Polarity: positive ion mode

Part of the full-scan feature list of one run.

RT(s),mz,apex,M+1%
636,119.958,2.4e1,-
637,519.321,3.9e1,-
639,245.876,3.8e1,-
640,243.882,7.8e1,-
640,141.955,3.6e1,-
640,158.961,3.4e1,-
640,102.089,2.6e1,-
640,519.327,2.5e1,-
641,114.957,3.3e1,-
641,124.961,2.7e1,-
641,108.906,2.7e1,-
642,153.957,2.4e1,-
642,223.989,2.4e1,-
642,187.923,3.6e1,-
642,174.956,2.6e1,-
643,349.124,3.3e1,-
644,133.973,4.3e1,-
644,245.879,4.3e1,-
645,293.205,4.7e1,-
645,100.954,3.2e1,-
648,245.875,4.6e1,-
650,106.907,2.7e1,-
650,100.959,3.5e1,-
651,142.988,4.1e1,-
651,135.925,2.6e1,-
651,174.956,2.7e1,-
652,149.931,9.6e1,-
652,154.967,5.2e1,-
652,156.989,2.7e1,-
652,313.897,2.3e1,-
653,177.052,6.7e1,11
653,141.980,4.0e1,-
653,113.014,3.3e1,-
655,297.081,2.6e1,-
655,176.956,2.3e1,-
655,141.954,3.3e1,-
656,140.950,5.5e1,-
656,100.956,2.9e1,-
656,153.960,2.3e1,-
656,102.126,3.2e1,-
